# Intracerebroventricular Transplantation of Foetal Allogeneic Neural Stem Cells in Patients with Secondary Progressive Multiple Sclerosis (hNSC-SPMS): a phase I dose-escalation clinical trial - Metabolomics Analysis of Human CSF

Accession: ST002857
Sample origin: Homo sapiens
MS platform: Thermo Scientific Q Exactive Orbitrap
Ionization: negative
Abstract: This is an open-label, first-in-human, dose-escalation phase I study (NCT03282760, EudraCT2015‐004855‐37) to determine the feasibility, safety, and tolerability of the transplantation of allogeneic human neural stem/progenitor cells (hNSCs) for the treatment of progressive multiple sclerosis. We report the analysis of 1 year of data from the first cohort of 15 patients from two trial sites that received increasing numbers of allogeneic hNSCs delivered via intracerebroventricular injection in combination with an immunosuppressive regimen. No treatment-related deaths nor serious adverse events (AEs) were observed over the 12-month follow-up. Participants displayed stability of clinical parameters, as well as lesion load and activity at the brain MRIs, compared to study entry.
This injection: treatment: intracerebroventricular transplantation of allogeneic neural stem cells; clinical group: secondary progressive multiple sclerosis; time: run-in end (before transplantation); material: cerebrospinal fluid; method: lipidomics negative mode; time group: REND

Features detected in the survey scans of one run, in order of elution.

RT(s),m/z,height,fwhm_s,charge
188,748.1397,1.2e5,11,1
188,729.1420,9.7e4,6,1
188,721.1276,9.5e4,4,-
188,723.1242,8.5e4,4,1
188,411.3482,3.1e4,7,-
188,524.1126,2.7e4,4,-
188,705.0979,1.7e4,3,-
188,667.1418,1.2e5,7,-
188,668.1424,8.7e4,7,-
188,722.1256,7.8e4,3,-
188,327.0942,3.6e4,6,-
188,656.1595,2.1e4,6,-
188,769.1842,2.0e4,3,-
188,284.1620,1.7e4,42,-
188,835.1323,1.6e4,6,-
188,284.1701,1.5e4,23,-
188,147.0553,1.3e4,5,-
188,387.0612,4.7e4,4,-
188,151.0867,3.3e4,80,-
188,685.1494,3.2e4,3,-
188,953.1237,2.9e4,7,-
188,688.1457,2.8e4,5,-
188,165.0660,2.6e4,32,-
188,166.0977,2.2e4,28,-
188,871.1646,1.9e4,5,-
188,510.1199,1.7e4,4,-
189,625.1491,9.4e4,3,1
189,884.1138,4.6e4,8,-
189,661.1258,4.1e4,3,1
189,164.0821,4.0e4,47,-
189,669.1757,3.9e4,6,1
189,212.1289,3.8e4,43,-
189,463.0603,3.7e4,2,-
189,239.1402,2.3e4,38,-
189,955.1224,2.3e4,9,-
189,219.1135,2.1e4,24,-
189,191.0820,1.9e4,29,-
189,728.1089,1.9e4,6,-
189,845.1826,1.6e4,3,-
189,209.0928,1.5e4,5,-
190,915.6003,2.6e4,2,-
190,802.1232,2.1e4,6,-
190,167.0439,1.8e4,7,-
190,311.2958,1.2e5,5,1
190,954.1242,2.2e4,12,-
190,220.1091,1.6e4,40,-
190,579.0702,1.3e5,22,1
190,146.9649,9.6e4,61,-
190,337.3117,8.4e4,4,1
190,425.3638,3.6e4,10,-
190,922.1338,1.7e4,5,-
190,381.3740,1.4e4,11,-
191,824.1468,9.6e4,6,1
191,761.1506,4.2e4,6,1
191,923.1334,2.0e4,2,-
191,270.1464,1.4e4,38,-
191,255.1350,2.4e4,45,-
191,167.0898,2.0e4,29,-
192,152.0819,1.4e4,4,-
192,161.0711,1.5e4,31,-
192,669.1428,2.0e4,3,-
192,460.0788,1.7e4,6,-
193,789.1461,6.8e4,4,1
193,521.1012,4.8e4,5,-
193,656.0890,3.0e4,5,-
193,222.6835,2.9e4,8,-
193,647.1311,1.7e4,27,-
193,196.0974,1.0e4,3,-
193,857.0940,8.6e4,8,1
193,861.0907,3.6e4,4,-
193,749.1349,3.4e4,6,-
193,325.3113,2.6e4,6,-
193,811.1371,1.6e4,4,-
193,876.1457,1.5e4,5,-
193,270.2158,1.3e4,63,-
193,242.1397,1.3e4,3,-
194,779.1167,1.1e5,8,-
194,782.1152,5.8e4,7,-
194,655.0896,4.1e4,11,-
194,867.1877,2.2e4,5,-
194,887.1129,1.5e4,2,-
194,171.0192,1.3e4,4,-
194,894.2055,2.9e4,4,1
194,439.3792,2.3e4,9,-
194,868.1875,2.1e4,3,-
195,827.1741,2.5e4,8,1
195,869.1869,2.5e4,2,-
195,715.0522,2.0e4,4,-
195,213.1242,1.1e4,5,-
195,956.1546,5.9e4,5,1
195,930.1343,3.7e4,5,1
195,929.1328,3.1e4,5,-
195,875.1452,1.7e4,11,-
195,878.2153,1.2e4,3,-
195,260.1408,1.1e4,3,-
195,835.1336,1.5e4,3,-
196,241.1559,1.8e4,44,-
196,156.1020,1.3e4,6,-
196,269.1511,4.8e4,47,-
196,272.1507,1.5e4,22,-
196,125.0708,1.4e4,42,-
197,285.0267,1.4e4,23,-
197,394.9817,1.3e4,3,-
197,242.1397,1.3e4,2,-
197,194.1180,1.3e4,7,-
197,164.0708,1.3e4,41,-
197,241.1194,1.1e4,62,-
197,781.1152,1.0e5,7,-
197,780.1173,7.3e4,7,-
197,783.1135,3.3e4,8,1
197,460.0809,1.6e4,9,-
197,271.9409,1.3e4,28,-
197,150.0550,1.2e4,40,-
198,339.3270,7.3e4,5,1
198,453.3951,2.0e4,10,-
198,210.1245,1.6e4,72,-
198,185.0926,1.5e4,77,-
198,253.1558,1.5e4,43,-
198,265.1560,1.4e4,27,-
198,202.0981,1.4e4,25,-
198,400.9988,1.3e4,4,-
198,167.0439,9.3e3,4,-
198,283.0289,8.8e4,25,-
198,729.1787,8.6e4,6,1
198,204.1139,1.7e4,31,-
198,441.0180,1.6e4,21,-
198,259.1220,1.5e4,37,-
198,244.1555,1.4e4,69,-
198,198.1243,1.2e4,33,-
198,378.9845,1.2e4,17,-
199,344.0388,3.3e4,26,-
199,227.1400,1.7e4,63,-
199,467.4107,1.0e4,6,-
199,188.0099,2.4e4,29,-
199,563.1301,1.5e4,3,-
199,245.1508,1.0e4,3,-
199,475.3835,9.5e3,4,-
199,615.1613,1.6e4,4,-
199,761.5845,1.5e4,2,-
199,331.0195,1.3e4,19,-
199,432.1244,1.3e4,38,-
199,397.2449,1.2e4,3,-
200,746.1693,1.2e5,4,1
200,238.9898,3.5e4,28,-
200,379.0039,2.1e4,26,-
200,653.1441,1.7e4,11,-
200,330.9837,1.7e4,25,-
200,675.1273,1.7e4,7,-
200,767.2065,1.3e4,4,-
200,344.9993,4.9e4,27,-
200,208.1086,2.0e4,31,-
200,330.0234,1.3e4,23,-
200,203.9904,1.2e4,24,-
200,215.1287,1.1e4,6,-
200,207.0875,1.0e4,4,-
201,284.9908,1.9e4,26,-
201,279.1718,1.8e4,28,-
201,243.9531,1.8e4,31,-
201,284.0305,1.5e4,19,-
201,235.1450,1.3e4,16,-
201,386.9832,1.3e4,9,-
201,315.0063,1.3e4,20,-
201,205.1090,9.7e3,8,-
201,240.1607,9.3e3,7,-
201,563.4689,3.6e4,4,-
201,225.1604,2.0e4,73,-
201,376.9879,1.9e4,24,-
201,304.9791,1.3e4,20,-
201,187.0456,9.6e3,5,-
201,463.2344,9.6e3,3,-
202,353.3430,3.9e4,6,-
202,318.9942,2.1e4,25,-
202,365.0321,1.8e4,25,-
202,182.0928,1.2e4,42,-
202,327.1929,9.4e3,6,-
202,359.0152,1.1e5,29,1
202,299.0066,4.3e4,26,-
202,533.3525,4.1e4,20,-
202,194.9813,2.8e4,27,-
202,840.5770,2.6e4,4,1
202,869.1663,2.4e4,5,1
202,896.1905,2.3e4,4,1
202,834.1909,2.2e4,5,-
202,816.1801,1.6e4,3,-
202,194.0929,1.4e4,22,-
202,815.1803,1.3e4,4,-
202,185.0814,1.1e4,15,-
202,254.9976,1.1e4,6,-
202,184.1337,8.4e3,4,-
203,816.5770,3.2e4,4,1
203,833.1903,2.5e4,6,-
203,835.1890,2.0e4,5,-
203,254.9486,1.7e4,22,-
203,501.0875,1.7e4,23,-
203,196.1086,1.4e4,24,-
203,364.9886,1.3e4,19,-
203,425.0404,1.2e4,16,-
203,171.0142,1.2e4,20,-
203,238.1448,1.1e4,6,-
203,245.1508,9.6e3,2,-
203,184.1085,9.5e3,5,-
203,141.0522,9.3e3,5,-
203,142.0863,9.3e3,3,-
203,171.1131,3.1e4,77,-
203,191.9834,1.9e4,55,-
203,242.1398,1.1e4,37,-
203,192.9944,1.0e4,2,-
203,286.2029,9.9e3,6,-
203,202.1444,9.4e3,11,-
203,288.1820,1.9e4,72,-
203,200.1287,1.5e4,67,-
203,649.5533,1.3e4,2,-
203,199.1084,1.3e4,63,-
203,255.1718,1.2e4,13,-
203,281.1874,1.1e4,7,-
203,321.0508,1.1e4,7,-
203,346.0122,9.8e3,6,-
204,172.9934,2.7e4,24,-
204,157.0610,2.6e4,77,-
204,520.3937,2.0e4,22,-
204,189.9838,1.9e4,28,-
204,231.0904,1.4e4,34,-
204,842.5907,1.2e4,3,-
204,182.1180,1.0e4,5,-
204,192.1024,9.4e3,15,-
204,238.1199,8.5e3,3,-
204,343.0374,1.0e5,29,-
204,374.9925,3.4e4,30,-
204,269.0133,3.3e4,23,-
204,237.9923,3.1e4,25,-
204,174.9917,2.3e4,33,-
204,360.9770,1.3e4,29,-
204,152.0819,1.1e4,29,-
204,190.9854,1.0e4,18,-
205,367.3585,6.6e4,5,1
205,329.0219,4.0e4,25,-
205,189.0068,3.4e4,29,-
205,345.0343,2.9e4,25,-
205,177.9675,1.6e4,27,-
205,203.0592,1.2e4,18,-
205,596.1015,1.2e4,22,-
205,231.1432,1.2e4,60,-
205,183.1020,1.1e4,7,-
205,210.9310,1.2e4,27,-
206,222.9768,4.2e4,25,-
206,226.1445,3.2e4,51,-
206,510.3643,2.3e4,18,-
206,377.9856,1.8e4,30,-
206,251.1403,1.2e4,11,-
206,320.9549,1.2e4,5,-
206,218.9989,1.2e4,27,-
206,180.0772,8.7e3,3,-
206,535.4071,2.3e4,16,-
206,361.9899,1.2e4,25,-
206,475.3833,1.2e4,7,-
206,208.0975,9.8e3,12,-
206,818.5931,5.5e4,4,1
206,534.3551,1.8e4,28,-
206,267.1718,1.5e4,43,-
206,206.0931,1.4e4,43,-
206,245.1509,1.1e4,8,-
206,142.0863,1.1e4,8,-
206,229.9296,1.1e4,24,-
206,195.0771,9.6e3,2,-
206,210.0664,8.3e3,3,-
207,381.3741,3.1e4,5,-
207,188.9712,2.3e4,24,-
207,169.0862,1.0e4,18,-
207,129.0546,9.8e3,5,-
207,191.0933,9.2e3,4,-
207,131.0702,8.5e3,5,-
207,534.4094,1.1e5,20,-
207,519.3911,6.0e4,18,-
207,224.1287,1.9e4,43,-
207,844.6078,1.4e4,4,-
207,218.0427,1.2e4,25,-
207,270.2524,1.1e4,40,-
207,647.1092,9.9e3,12,-
207,400.9988,9.7e3,5,-
207,254.9976,9.4e3,2,-
207,285.2711,9.4e3,2,-
207,205.9974,9.1e3,9,-
207,275.0454,7.5e3,4,-
208,226.1082,1.0e4,18,-
208,177.9812,8.7e3,2,-
208,145.0860,7.7e3,4,-
208,146.0714,7.7e3,4,-
208,382.3776,9.2e3,3,-
208,224.9740,8.2e3,3,-
208,159.0141,2.8e4,33,-
208,184.1085,8.9e3,7,-
208,525.0798,8.1e3,3,-
209,509.3621,6.1e4,13,-
209,593.3736,3.6e4,19,-
209,127.0865,1.2e4,80,-
209,213.1241,1.4e4,33,-
210,190.8586,1.3e4,22,-
210,327.1930,1.1e4,4,-
210,169.0610,1.0e4,10,-
210,238.1449,8.6e3,4,-
210,341.2085,8.2e3,3,-
210,179.0931,7.7e3,4,-
210,431.0334,1.1e4,5,-
210,393.9631,9.4e3,8,-
210,336.9680,8.1e3,5,-
211,548.4252,1.4e4,20,-
211,184.1337,1.0e4,4,-
211,286.2029,8.8e3,4,-
211,187.1334,7.8e3,5,-
211,395.3898,1.7e4,5,-
211,519.2965,7.9e3,4,-
212,594.3756,1.5e4,21,-
212,182.1180,7.8e3,5,-
212,320.9549,9.7e3,12,-
212,204.1236,9.7e3,10,-
212,140.0818,9.6e3,4,-
212,346.0122,1.0e4,4,-
212,251.1403,1.0e4,6,-
212,197.1178,7.5e3,4,-
213,208.9499,1.9e4,90,-
213,394.9819,1.5e4,21,-
213,266.1515,1.3e4,88,-
213,200.1733,1.0e4,16,-
213,285.2710,1.0e4,5,-
213,455.1663,8.0e3,5,-
214,247.0137,1.3e4,29,-
214,199.0458,1.2e4,28,-
214,527.2560,1.1e4,5,-
214,721.1481,8.9e3,4,-
214,181.0533,7.5e3,3,-
215,683.5835,1.4e4,4,-
215,547.4225,3.1e4,19,-
215,245.8950,1.3e4,20,-
215,215.0927,9.5e3,15,-
216,212.9476,1.5e4,21,-
216,195.0771,9.7e3,3,-
216,235.1451,9.1e3,10,-
216,337.2365,2.0e4,35,-
216,449.0984,1.1e4,6,-
216,302.1976,8.6e3,2,-
216,243.0534,7.3e3,4,-
216,779.5175,1.1e4,10,-
216,167.8336,8.4e3,7,-
217,174.0012,2.0e4,68,-
217,146.0812,1.1e4,54,-
217,187.1082,8.8e3,11,-
217,177.9811,9.7e3,5,-
217,597.1008,8.5e3,4,-
217,164.9624,8.0e3,5,-
217,286.2029,7.8e3,3,-
218,341.2084,8.6e3,3,-
218,279.0396,1.1e4,7,-
218,142.0499,7.8e3,4,-
219,605.4469,1.4e4,15,-
219,285.2710,1.0e4,18,-
219,321.0507,9.4e3,20,-
219,184.1337,9.1e3,5,-
219,197.9297,8.2e3,3,-
220,617.4829,5.5e4,14,1
220,202.0982,8.4e3,3,-
220,655.5528,2.3e4,4,1
220,271.2283,1.2e4,35,-
220,155.0704,8.8e3,3,-
220,425.0537,8.3e3,4,-
221,245.1508,9.8e3,7,-
221,180.0772,7.4e3,4,-
222,173.0924,2.3e4,93,-
222,309.1745,1.1e4,28,-
222,142.0863,1.0e4,17,-
222,194.0930,9.6e3,8,-
222,848.6669,9.4e3,5,-
222,255.1717,8.6e3,4,-
222,272.1507,1.2e4,13,-
222,779.5723,1.1e4,11,-
222,282.2523,8.4e3,6,-
223,674.5682,1.1e4,12,-
223,226.1082,1.0e4,11,-
223,701.5414,6.1e4,15,1
223,683.5837,2.3e4,6,1
223,782.5473,1.5e4,14,1
223,229.1443,1.2e4,62,-
223,171.0767,1.2e4,56,-
223,145.0860,1.0e4,28,-
223,431.0331,7.8e3,3,-
224,202.1080,1.5e4,81,-
224,195.0771,9.4e3,7,-
224,764.5354,8.8e3,4,-
224,187.1082,1.1e4,39,-
224,205.0978,8.8e3,3,-
224,215.0926,8.2e3,3,-
224,706.5726,1.1e4,16,-
224,175.0969,8.0e3,5,-
225,567.0066,1.0e4,6,-
225,190.8587,9.0e3,13,-
225,175.0869,8.9e3,8,-
225,202.1444,8.5e3,6,-
225,148.0506,8.1e3,6,-
225,678.5533,6.7e4,16,-
225,688.5812,5.5e4,16,1
225,737.5178,1.3e4,9,-
